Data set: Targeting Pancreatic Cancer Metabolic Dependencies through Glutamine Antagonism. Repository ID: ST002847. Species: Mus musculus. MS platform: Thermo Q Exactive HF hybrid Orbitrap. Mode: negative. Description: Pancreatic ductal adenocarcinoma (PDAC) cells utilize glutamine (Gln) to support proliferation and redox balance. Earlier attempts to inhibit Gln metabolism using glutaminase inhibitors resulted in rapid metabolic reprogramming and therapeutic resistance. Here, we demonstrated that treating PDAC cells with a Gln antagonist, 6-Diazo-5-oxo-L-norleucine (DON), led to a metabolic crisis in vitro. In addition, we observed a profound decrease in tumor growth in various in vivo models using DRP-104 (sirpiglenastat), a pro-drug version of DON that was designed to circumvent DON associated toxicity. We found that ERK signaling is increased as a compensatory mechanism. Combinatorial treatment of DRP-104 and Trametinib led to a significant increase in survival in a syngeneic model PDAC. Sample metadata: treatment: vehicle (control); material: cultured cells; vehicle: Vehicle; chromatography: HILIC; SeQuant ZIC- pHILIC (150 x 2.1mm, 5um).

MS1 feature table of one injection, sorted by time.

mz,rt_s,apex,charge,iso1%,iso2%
128.0090,679,1.9e6,1,1,-
166.0533,681,1.9e6,-,-,-
172.9570,681,1.2e6,-,-,-
154.9463,681,4.6e5,-,-,-
241.0110,683,2.0e5,-,-,-
218.0663,684,8.7e5,1,5,-
306.1722,684,4.5e5,-,-,-
165.0563,684,1.9e5,-,-,-
123.9009,687,1.6e6,-,-,-
328.0577,687,9.4e5,1,8,3
165.0183,689,1.1e7,1,8,-
121.0282,689,4.8e6,1,5,-
635.1401,690,2.6e5,1,23,9
145.0607,691,2.6e6,1,2,-
613.1576,691,2.1e5,1,29,8
306.0762,693,6.0e7,1,12,4
272.0883,693,1.3e6,1,6,-
288.0652,694,3.2e5,1,10,7
152.5334,694,2.7e5,-,-,-
306.1736,695,9.7e5,1,11,3
431.0906,698,3.9e6,1,8,5
231.0617,698,2.8e6,1,5,1
188.0556,699,2.6e5,1,7,-
123.9817,699,1.9e5,-,-,-
172.9570,700,3.1e5,-,-,-
124.0061,702,9.6e6,1,1,3
161.0446,702,3.0e5,1,5,-
261.0724,703,2.1e6,1,6,-
243.0615,703,4.2e5,1,7,-
131.0449,704,6.5e5,-,-,-
123.9808,704,2.0e5,-,-,-
146.0125,706,5.1e5,-,-,-
193.0345,710,2.9e5,1,5,9
146.0767,711,1.0e6,1,6,-
147.0419,711,9.0e5,1,3,3
146.0139,711,5.7e5,1,9,-
146.0447,713,4.6e7,1,6,-
152.0585,713,8.1e6,-,-,-
128.0341,713,6.9e6,1,3,-
102.0548,713,4.3e6,1,2,-
134.0479,713,8.6e5,-,-,-
315.0802,713,5.8e5,1,9,-
107.0652,713,5.0e5,-,-,-
151.0616,713,4.0e5,-,-,-
78.9579,714,1.6e6,-,-,-
110.9840,714,8.6e5,-,-,-
265.0822,714,4.5e5,1,11,-
168.0269,714,3.8e5,1,4,-
188.9616,714,2.7e5,-,-,-
146.0125,716,7.9e5,1,5,-
200.0555,716,3.4e5,1,6,-
343.0904,719,8.0e5,1,7,2
146.0128,719,4.8e5,-,-,-
321.1292,720,4.5e5,1,9,-
125.8987,722,4.3e5,-,-,-
182.0579,723,1.0e6,-,-,-
132.0559,723,3.9e5,-,-,-
132.0011,723,3.7e5,-,-,-
137.0678,723,2.4e5,-,-,-
137.0098,723,2.2e5,-,-,-
74.0235,725,1.0e6,-,-,-
244.0583,725,2.9e5,1,4,-
115.0024,726,4.2e5,-,-,-
136.0363,726,2.6e5,-,-,-
132.0290,728,2.4e7,1,4,-
137.0395,728,1.5e7,1,0,-
88.0392,728,2.6e6,-,-,-
174.0398,728,2.0e6,1,2,-
92.0463,728,1.5e6,-,-,-
136.0425,728,1.3e6,-,-,-
133.0260,728,4.0e5,-,-,-
214.0479,729,2.2e6,1,3,-
300.0483,729,5.9e5,1,6,-
558.0639,730,3.8e6,-,-,-
137.0103,730,3.2e5,-,-,-
137.0679,730,2.1e5,-,-,-
132.8665,732,1.4e6,-,-,-
134.8640,732,1.2e6,-,-,-
136.8614,732,2.3e5,-,-,-
208.9336,732,1.9e5,-,-,-
307.1141,734,8.7e5,1,7,-
559.0660,734,3.9e5,1,22,4
104.0341,736,1.2e6,1,1,-
108.0412,736,6.1e5,-,-,-
170.9961,736,3.2e5,-,-,-
171.0054,738,3.2e6,1,1,-
139.0059,738,2.4e5,-,-,-
229.0114,741,5.9e6,1,4,1
211.0007,741,6.9e5,1,3,-
270.9677,742,3.6e5,-,-,-
273.0379,743,1.0e6,1,4,-
128.0090,743,6.6e5,-,-,-
172.9571,743,2.8e5,-,-,-
313.0441,749,3.3e6,1,5,1
323.0284,749,2.0e6,1,6,1
125.8986,749,4.6e5,-,-,-
391.0208,749,2.3e5,1,7,-
606.0742,751,7.3e6,1,17,3
258.0381,753,1.6e6,1,4,1
190.0172,753,2.8e5,-,-,-
